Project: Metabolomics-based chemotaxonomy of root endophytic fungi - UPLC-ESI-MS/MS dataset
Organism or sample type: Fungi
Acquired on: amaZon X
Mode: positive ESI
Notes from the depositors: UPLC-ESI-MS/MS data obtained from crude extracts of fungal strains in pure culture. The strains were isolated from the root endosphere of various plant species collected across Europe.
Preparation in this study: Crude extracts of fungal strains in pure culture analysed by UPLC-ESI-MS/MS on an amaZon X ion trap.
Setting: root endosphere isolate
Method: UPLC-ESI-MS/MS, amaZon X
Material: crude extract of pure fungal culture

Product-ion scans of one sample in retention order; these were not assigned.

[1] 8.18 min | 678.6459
peak_mz    I(rel)
331.8499   12
348.9844   37
349.9205   21
364.9574   11
365.9544   44
366.9593   100
367.9214   24
478.0465   11
523.0664   11
524.0249   57
525.0544   36
526.0481   13
548.1647   10
554.0656   16
555.0952   13
567.1223   31
568.1198   8
641.2609   8
642.2049   27
643.2518   15
660.2294   47
661.1391   24

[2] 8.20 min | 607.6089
peak_mz    I(rel)
174.9902   37
241.0531   47
277.1426   69
294.1155   64
294.9949   100
303.0842   37
304.9904   30
311.0842   68
347.9907   35
366.0524   21
390.9904   20
431.9286   36
474.1154   26
530.1782   33
543.3074   26
548.4650   41
551.3029   24
552.8029   58
572.2095   27
589.1478   54
589.3424   25
591.0704   55

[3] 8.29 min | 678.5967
peak_mz    I(rel)
319.8047   29
337.9726   41
345.9275   43
366.9168   53
367.9440   45
373.9705   37
417.8351   35
451.8919   51
452.9916   30
487.7405   27
507.1162   35
549.1152   26
583.7095   35
584.7407   58
602.0531   47
619.3313   43
632.2353   56
642.1241   100
642.8726   30
649.0381   80
659.0132   57
661.1494   54

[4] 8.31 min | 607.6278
peak_mz    I(rel)
264.9825   16
356.9591   24
366.0556   21
437.1005   52
439.0520   15
439.8033   43
444.9591   52
494.9606   65
507.9277   24
516.0225   68
533.2957   100
542.0220   24
549.2714   24
551.5536   87
553.0219   58
553.7718   32
563.0844   28
573.0248   50
576.0223   29
584.2720   24
590.9955   24
594.1843   29

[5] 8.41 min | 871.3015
peak_mz    I(rel)
609.1146   4
817.3521   8
818.2623   6
833.3361   5
834.0954   5
835.3906   26
836.2438   15
851.2825   7
852.3979   8
853.3102   100
854.3641   45

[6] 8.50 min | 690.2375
peak_mz    I(rel)
407.7928   5
669.9517   4
671.0690   12
671.9899   100
672.9653   41
673.9854   11
687.9921   16

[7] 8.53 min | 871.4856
peak_mz    I(rel)
609.1910   4
771.2095   5
789.0059   4
799.3359   5
808.2773   6
817.3002   7
818.3773   10
825.2410   5
834.3295   8
835.2944   43
836.2198   11
852.2806   13
853.2963   100
854.3287   34

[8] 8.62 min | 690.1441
peak_mz    I(rel)
222.9681   51
247.7835   55
270.1471   38
272.9278   33
282.0217   37
308.9591   40
312.0846   100
336.9282   61
438.8662   50
576.0217   42
621.2095   34
627.1472   48
628.9625   87
630.1473   62
644.6188   33
649.0846   41
654.2402   31
654.9600   35
670.6827   37
670.9025   31
672.0565   41
672.9598   75

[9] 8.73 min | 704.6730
peak_mz    I(rel)
228.2410   9
266.9019   11
272.9589   15
274.8658   8
372.0843   8
390.8655   9
407.9907   11
478.9853   10
510.9907   12
546.9512   13
618.9283   8
619.2049   11
620.1470   9
621.2232   7
622.8655   8
643.2486   9
644.3210   16
660.5535   15
669.2170   8
674.8343   19
687.4456   100
688.2990   24

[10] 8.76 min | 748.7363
peak_mz    I(rel)
220.9907   19
266.8345   29
296.9851   21
408.2095   25
434.8971   24
436.8655   28
466.1156   34
485.0508   21
503.0917   45
507.1139   36
511.3035   34
557.0222   26
609.0844   26
643.1779   20
681.1428   22
687.0217   24
714.0344   22
728.6487   20
731.2939   100
731.9151   34
732.3608   27
733.2745   34

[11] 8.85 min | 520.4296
peak_mz    I(rel)
183.9822   100
184.9593   10
278.2404   12
326.9591   6
337.0551   7
364.8586   12
365.7410   14
367.0217   9
379.0531   6
421.9278   8
436.4280   11
436.9387   87
438.2087   18
438.5286   11
438.9296   16
439.4595   13
479.3030   8
501.2278   11
502.0906   53
502.2255   29
503.1356   58
505.0821   11

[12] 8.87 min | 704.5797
peak_mz    I(rel)
228.9842   11
266.9904   9
273.0768   12
273.9595   11
437.0916   12
449.8672   10
547.1948   9
548.2382   13
621.2728   13
625.3970   10
643.2527   9
645.1726   15
667.1013   26
668.1602   31
668.4779   11
668.7183   10
669.1339   26
685.3764   28
686.1934   40
687.2930   100
687.4744   14
688.3617   28

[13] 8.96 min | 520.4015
peak_mz    I(rel)
183.9392   30
436.9312   9
502.1916   100
503.2046   33
504.1965   8

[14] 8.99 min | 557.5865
peak_mz    I(rel)
237.9592   36
257.0843   70
296.0218   45
302.8654   54
308.9587   29
316.8965   40
317.0897   32
391.1466   38
407.0079   100
419.9281   54
425.2095   61
441.1788   52
444.7101   31
460.6782   42
467.0838   28
473.7752   55
479.9904   35
494.2097   69
511.0204   36
537.5854   55
539.0217   50
555.9908   58

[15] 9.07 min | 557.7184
peak_mz    I(rel)
249.0223   7
279.0591   9
309.0815   7
325.0777   6
337.0522   7
349.1438   6
391.1512   8
409.0978   17
415.2250   10
423.1916   6
424.1019   7
427.1342   8
429.2294   9
451.2372   8
459.2007   10
473.1717   10
487.1993   7
503.2833   24
521.2540   92
522.3028   32
539.2990   100
540.2924   31

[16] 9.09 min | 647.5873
peak_mz    I(rel)
279.9532   7
333.0605   27
334.9692   29
350.9647   49
351.9082   7
353.0643   21
384.0319   10
403.1518   8
417.0925   7
535.1385   7
610.1848   55
610.8301   34
611.1241   100
611.3161   28
612.1616   51
628.1541   27
628.5076   16
629.1576   64
629.2951   9
630.0568   21
630.2440   28
631.0916   6

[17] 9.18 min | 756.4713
peak_mz    I(rel)
432.9587   5
434.8951   12
435.9415   5
476.0175   11
522.0615   100
523.0621   30
524.1780   5
638.2142   5
673.1547   6
736.3381   6
738.4728   4

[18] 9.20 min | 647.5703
peak_mz    I(rel)
321.0531   23
334.8853   56
348.8616   100
351.0019   23
351.6782   24
375.0844   22
396.8033   19
412.8657   21
420.9601   51
462.8969   24
491.0530   21
516.1478   23
533.1683   31
535.0280   31
611.2188   75
618.8346   20
628.1398   53
629.2163   29
629.3895   39
630.1871   62
631.0286   46
631.5257   41

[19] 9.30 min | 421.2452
peak_mz    I(rel)
146.8923   29
202.8669   18
220.9300   18
284.9594   8
321.0076   100
321.9125   16
368.1779   5

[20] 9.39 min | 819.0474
peak_mz    I(rel)
298.2821   16
420.9985   100
450.8528   14
512.0532   12
518.2721   12
555.9597   9
609.1472   11
612.2885   11
617.3033   9
621.2406   16
640.9779   8
681.1469   16
736.3032   8
737.1704   10
766.3967   11
766.8969   8
784.3560   22
799.3149   13
800.5612   9
801.0919   21
802.2796   17
817.3331   10

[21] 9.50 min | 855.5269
peak_mz    I(rel)
593.3073   4
611.2473   6
612.1172   5
667.1002   5
773.2126   3
784.2968   4
801.3035   39
802.3618   20
809.3494   5
818.9550   5
819.2612   64
819.4025   9
820.2349   35
821.1722   4
836.3140   7
837.3610   85
837.8249   10
838.2704   31
838.5765   5
855.5199   100

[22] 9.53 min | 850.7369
peak_mz    I(rel)
319.8343   35
326.9283   43
571.8140   75
572.1651   38
591.3041   100
598.1785   43
618.0218   53
619.4287   35
646.9593   54
693.3342   35
713.3038   32
729.0905   42
732.1943   36
746.1785   50
762.1469   66
764.3685   28
771.7097   39
779.0530   47
803.2451   31
812.1446   29
833.2634   49
833.6165   34

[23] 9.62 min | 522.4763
peak_mz    I(rel)
183.9514   33
438.9774   17
504.2031   100
505.2354   30
506.1063   4

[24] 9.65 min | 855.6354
peak_mz    I(rel)
410.1780   56
478.2407   41
525.9594   38
545.3030   38
574.7170   53
601.6152   36
669.3657   38
701.7783   49
727.1933   42
739.3034   40
754.2226   42
773.3295   38
791.1249   50
801.2351   100
810.4164   36
811.3116   62
819.3539   68
836.1266   82
837.1169   70
838.2416   55
838.4329   41
839.0226   48

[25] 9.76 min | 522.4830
peak_mz    I(rel)
176.9281   20
183.9302   33
222.9281   26
238.9590   14
262.9595   12
287.0532   42
312.1825   52
386.3341   17
400.9279   18
436.9432   93
438.7098   11
439.0250   69
439.8345   14
440.0602   11
440.9293   58
450.7719   13
501.3033   14
502.4680   43
503.6065   19
503.8635   25
504.1484   100
505.2896   41

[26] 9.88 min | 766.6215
peak_mz    I(rel)
247.0224   7
291.0606   11
342.9544   5
354.9608   7
421.0313   5
473.1715   4
512.9951   5
557.7428   5
576.1781   4
661.3154   6
684.0335   7
705.4489   5
717.0532   4
720.1682   6
748.2897   5
748.9001   7
749.3538   100
750.0375   9
750.3232   29

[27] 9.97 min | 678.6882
peak_mz    I(rel)
247.0714   7
265.0752   6
291.0822   16
309.9595   5
310.9591   7
327.0590   5
335.1079   12
338.9691   7
341.0455   5
441.0156   13
469.1469   6
529.2106   6
535.0760   15
596.2406   6
597.2904   6
618.3118   5
629.2720   5
641.3039   6
658.9592   5
660.9376   9
661.2787   100
662.2626   35

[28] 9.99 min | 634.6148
peak_mz    I(rel)
220.9605   9
246.9593   5
291.0907   22
292.1383   7
334.9393   18
335.7964   5
346.8968   7
378.7256   7
380.0859   6
386.0843   6
399.0530   5
418.9977   6
490.9796   6
529.1597   11
530.0966   8
551.2036   6
553.9954   7
573.2465   5
615.2855   21
616.3541   9
617.3153   100
618.3773   28

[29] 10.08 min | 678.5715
peak_mz    I(rel)
224.8968   16
335.0530   18
336.1781   17
348.8343   17
361.1787   25
415.2741   21
479.1046   29
488.8980   15
491.1467   25
535.1560   16
541.8655   40
543.1782   28
550.9594   17
564.1834   25
571.2151   20
595.1982   21
618.5220   16
633.3719   24
660.2946   19
661.3264   100
661.8387   14
662.1694   34

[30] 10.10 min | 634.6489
peak_mz    I(rel)
205.9910   13
290.9462   11
299.0181   25
308.0222   12
323.9907   10
333.9907   9
335.7788   15
336.9638   11
447.1154   11
466.9376   13
491.0095   13
502.4281   18
551.2073   9
553.1813   8
557.0532   9
600.1470   8
605.2414   13
615.3029   15
616.1960   13
616.7435   13
617.2343   100
618.1624   24

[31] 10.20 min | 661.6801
peak_mz    I(rel)
277.1157   6
278.9603   7
292.0025   7
348.8434   32
349.7094   8
460.0347   6
470.9765   100
471.9733   31
495.0527   23
500.7413   13
529.2094   5
543.2473   9
544.1370   6
550.2092   5
551.1052   6
579.2483   6
607.1897   16
625.1660   6
643.2437   24
644.1713   9
645.0840   6
660.1782   6

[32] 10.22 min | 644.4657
peak_mz    I(rel)
234.8988   36
256.9331   62
305.0515   28
339.0635   71
348.8851   32
405.7723   27
427.1468   44
459.0385   35
460.0542   35
464.1229   43
485.2092   35
498.2722   60
508.9904   37
534.2223   27
550.8046   31
561.9550   100
564.6480   47
609.2505   27
624.7499   39
625.1068   53
626.3347   33
627.2529   82

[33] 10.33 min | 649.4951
peak_mz    I(rel)
235.9116   9
331.3031   11
359.0215   13
409.0153   9
443.1126   10
468.4916   19
475.0605   11
479.8658   12
509.3013   12
517.1157   13
585.1166   9
591.3978   9
603.2552   9
611.5328   9
611.8086   11
613.2195   21
620.0533   11
621.0546   9
630.3383   20
630.8619   8
631.2820   100
632.3251   24

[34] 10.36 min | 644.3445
peak_mz    I(rel)
257.0900   53
326.9904   34
361.1473   38
363.1156   36
414.9907   32
444.1157   42
451.2675   39
459.0695   100
517.2415   39
523.0142   50
538.8658   64
560.7619   40
564.2195   34
579.8976   48
587.8035   43
597.0892   69
607.3680   46
611.0530   59
625.5543   58
627.0164   62
627.3227   84
628.2928   84

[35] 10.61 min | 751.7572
peak_mz    I(rel)
330.8345   10
353.9282   8
355.0843   9
384.0846   9
433.0537   8
488.2099   8
569.1951   100
570.2032   20
597.0840   8
601.2439   16
637.2963   10
661.0233   7
674.0873   11
690.2645   14
693.2960   8
695.3031   10
704.2998   9
706.4560   18
710.2449   11
717.2430   11
731.8661   18
732.8473   7

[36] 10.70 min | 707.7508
peak_mz    I(rel)
311.8658   16
367.9542   39
390.9283   28
398.0529   13
444.0847   20
467.9642   46
525.0827   74
578.4941   21
579.3970   25
583.0221   13
623.3983   16
625.0524   16
625.8661   17
628.1168   16
651.3345   16
661.3703   24
663.3114   100
664.3398   19
670.2407   20
687.8669   17
689.2378   26
691.2761   31

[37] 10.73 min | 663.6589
peak_mz    I(rel)
198.9895   21
349.8961   41
350.9178   22
376.0223   16
455.9280   16
462.9914   22
477.0844   17
480.9484   72
482.0448   40
482.9875   34
513.1782   30
523.3544   34
543.2042   15
551.1364   57
580.0483   23
582.1486   21
599.1467   15
607.3262   100
608.3135   43
627.3018   18
629.3628   24
647.2453   29

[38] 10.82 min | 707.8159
peak_mz    I(rel)
288.0842   36
370.7992   36
488.8341   36
499.2405   36
525.0850   36
565.3620   39
566.4565   32
607.3608   86
615.0221   31
623.9728   67
624.9771   97
625.4301   54
628.2102   35
645.1965   74
663.2162   100
664.3333   52
670.2128   44
671.2635   52
673.1780   34
688.2188   65
689.3326   44
690.3539   71

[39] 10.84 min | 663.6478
peak_mz    I(rel)
336.0320   31
349.8979   37
407.1158   48
414.9281   43
418.9906   36
453.1481   29
462.9911   33
481.1469   49
482.9597   26
505.0531   49
511.8974   26
522.3660   64
523.3928   47
551.2184   70
552.0956   30
607.2476   100
607.3657   28
608.2037   35
619.1740   26
642.3033   35
644.2081   39
647.4589   38

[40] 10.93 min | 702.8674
peak_mz    I(rel)
314.9642   8
415.0162   5
503.1259   14
553.3492   7
618.4976   6
641.2957   6
684.8675   6
685.3783   100
685.9198   6
686.3549   18
687.3591   9

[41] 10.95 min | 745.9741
peak_mz    I(rel)
222.9595   15
354.9960   36
373.0448   21
407.9514   22
410.8969   11
414.8387   22
466.0010   19
467.9836   31
515.9827   11
524.2101   11
540.9988   26
541.2086   18
594.0546   13
662.2157   19
663.3923   13
665.2684   12
708.2464   27
726.3338   47
727.1782   25
727.5331   27
729.4060   100
730.3904   13

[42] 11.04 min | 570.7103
peak_mz    I(rel)
225.9634   5
270.9248   6
294.1014   6
312.1347   5
314.9148   4
322.1572   4
327.0311   5
340.0792   41
341.0916   17
371.0574   21
492.2452   12
493.1811   4
510.2235   47
511.2488   10
552.3008   14
553.2170   100
554.2888   30
555.2975   7

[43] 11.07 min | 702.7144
peak_mz    I(rel)
314.9922   45
317.1467   30
319.9612   23
373.8664   34
390.9239   27
396.7916   35
501.0547   27
565.1790   23
588.8967   26
604.4594   23
617.4685   83
619.3920   59
621.7093   30
643.4670   26
645.4280   30
656.8691   25
683.3998   49
684.2240   44
685.0869   43
685.3732   100
686.3357   45
701.1470   36

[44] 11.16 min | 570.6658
peak_mz    I(rel)
213.1156   31
281.9325   21
324.1467   18
340.1393   18
369.2506   15
396.9288   21
399.9183   26
400.2764   16
421.9906   14
443.2403   15
464.2409   15
486.5843   21
486.9591   31
488.0996   28
489.0403   45
510.1621   51
536.2092   16
551.2653   26
552.2767   47
552.9050   23
553.2483   100
553.4012   19

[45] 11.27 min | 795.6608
peak_mz    I(rel)
593.1239   5
675.3591   100
676.3854   45
677.4417   15
743.4238   10
744.3640   9
759.4791   11
760.4435   6
761.3155   13
762.4210   5
776.8943   5
777.3096   14

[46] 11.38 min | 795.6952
peak_mz    I(rel)
379.9812   13
393.0923   8
477.0223   14
490.1272   14
575.2349   10
594.1340   14
675.4103   39
676.4302   9
713.1146   10
715.0240   9
741.2408   9
743.4872   46
744.3646   56
754.0668   11
759.3998   77
760.3975   47
761.3663   93
761.5472   12
762.4359   47
777.3412   100
778.3104   43
793.5832   26

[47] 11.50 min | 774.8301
peak_mz    I(rel)
223.0650   15
270.9968   17
315.0634   41
397.0020   21
414.9443   18
503.1467   29
512.2435   13
519.1000   13
641.1141   19
685.3468   100
686.0920   13
686.4495   28
686.9605   12
687.4114   18
691.9674   17
693.1176   36
730.4382   13
755.3232   13
756.4255   17
757.2174   66
757.4257   38
758.3400   21

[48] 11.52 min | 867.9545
peak_mz    I(rel)
374.7728   41
553.0865   36
583.0851   31
586.3655   37
611.5543   39
643.4528   77
644.4749   41
645.3663   33
679.3968   37
740.0629   38
763.4592   37
781.3987   42
784.2498   59
785.3915   54
786.0472   96
787.2039   69
827.2313   40
848.2469   100
849.0302   34
849.8662   53
851.7402   34
857.2119   31

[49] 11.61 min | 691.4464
peak_mz    I(rel)
359.0154   5
378.1458   5
379.0701   20
435.0763   14
453.1330   33
454.1319   6
524.1959   100
524.6285   46
525.1342   40
525.6360   14
526.0291   9
526.7289   4
549.1038   5
550.1782   4
617.4088   4
627.2985   12
646.2241   5
655.3030   4
671.3331   7
672.3657   7
673.3419   10
675.3235   6

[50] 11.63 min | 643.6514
peak_mz    I(rel)
264.9586   9
269.2101   16
310.9780   10
315.0363   13
339.1313   57
339.9992   15
361.1009   100
362.0386   28
370.9262   12
461.1158   9
509.2540   19
553.2222   32
554.2317   17
564.0542   9
570.3968   14
597.1547   35
607.2963   22
625.3577   56
626.1529   19
626.5955   12
632.6160   10
639.5314   10

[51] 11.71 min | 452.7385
peak_mz    I(rel)
172.1515   7
184.1437   5
310.2984   11
312.2430   100
313.2218   23

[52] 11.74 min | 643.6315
peak_mz    I(rel)
271.7129   25
302.8238   35
305.0319   25
330.9050   59
331.9007   31
332.9431   44
335.0759   51
339.2289   30
361.2039   60
363.9880   27
371.0034   62
391.0457   32
424.9903   31
461.1296   34
517.2061   36
553.3834   100
559.9435   30
584.3344   27
596.2406   25
597.3014   33
607.3265   32
625.1368   93

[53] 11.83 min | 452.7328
peak_mz    I(rel)
172.0416   4
310.2100   12
312.2147   100
313.2381   19

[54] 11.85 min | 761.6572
peak_mz    I(rel)
461.0501   12
462.1051   4
727.4104   35
728.3722   19
743.4153   100
744.4117   46
745.4052   8
759.9356   10

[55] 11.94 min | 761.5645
peak_mz    I(rel)
559.1782   5
575.2301   6
617.3654   4
657.2894   6
658.3608   4
727.4044   17
728.4339   13
742.3511   4
743.4172   100
744.3639   51
759.5865   5
759.9282   11
761.5568   4

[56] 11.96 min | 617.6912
peak_mz    I(rel)
314.1155   19
361.1183   29
426.8479   33
443.1157   22
444.7411   25
455.3057   25
457.1363   28
483.3046   35
499.0741   40
523.9906   33
526.1468   32
532.8977   26
535.0109   22
536.0503   35
537.1160   49
538.3031   48
542.1220   19
557.2389   30
598.1813   77
599.2035   100
599.4478   46
601.1506   24

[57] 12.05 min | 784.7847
peak_mz    I(rel)
443.1087   9
466.1155   6
502.1998   10
511.3348   8
514.9906   9
561.2725   8
616.4061   9
625.1871   9
643.4963   100
644.4263   9
649.2300   6
650.2094   16
670.6161   7
694.3032   8
701.0310   6
702.7277   6
707.3470   6
739.3040   11
765.3481   13
766.6993   10
782.9698   28
783.2798   8

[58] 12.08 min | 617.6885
peak_mz    I(rel)
335.1339   27
339.0765   49
347.7725   23
361.0533   32
362.0530   43
375.1468   26
414.2097   24
422.1619   27
487.9594   26
499.0505   59
510.2718   34
534.9541   35
537.1705   72
553.1230   29
572.3473   48
576.2094   33
581.3668   28
585.0216   24
599.1852   57
599.3823   100
600.1998   65
600.4696   27

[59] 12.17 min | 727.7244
peak_mz    I(rel)
347.0275   23
403.0511   19
404.0717   6
671.4217   8
699.4312   100
700.3618   41
701.4444   11
709.4715   5

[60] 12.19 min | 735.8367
peak_mz    I(rel)
243.1157   17
321.8478   15
334.9593   27
338.8970   17
418.9317   17
437.1046   16
450.0844   22
529.1360   15
531.1155   18
547.2104   19
563.3260   18
572.1786   24
576.2411   17
581.2100   15
620.7722   26
632.7716   16
652.8670   15
654.3127   100
665.3032   16
677.9754   15
690.3028   43
716.8982   47

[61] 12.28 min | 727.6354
peak_mz    I(rel)
347.0286   100
403.0507   56
403.9963   19
418.9917   11
442.9599   15
447.1502   9
571.0428   10
599.9658   9
641.2872   12
643.4833   55
644.3719   12
645.0522   13
646.1627   9
651.2405   9
681.2926   15
694.0218   10
699.3509   96
699.5597   12
700.3932   42
701.3532   13
709.3458   69
710.4241   47

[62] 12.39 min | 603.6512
peak_mz    I(rel)
265.0580   71
286.9906   44
290.0264   34
300.9906   41
306.1653   45
307.0219   45
321.0847   43
341.0842   36
384.0228   53
421.8643   51
433.0513   47
440.9593   29
441.2058   31
518.1895   48
520.6488   36
522.1445   97
523.1656   100
529.3453   31
533.2988   36
541.4598   39
547.2231   35
593.9672   97

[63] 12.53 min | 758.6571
peak_mz    I(rel)
232.9283   12
301.0922   13
537.8658   12
566.8031   14
597.2733   26
598.3069   20
601.2936   11
603.2717   13
617.4274   100
618.3612   36
665.4761   20
673.2990   16
675.2371   30
693.2736   11
694.1622   16
721.2943   13
739.2262   25
740.3738   51
741.3099   27
741.4953   14
742.2186   12
742.3785   15
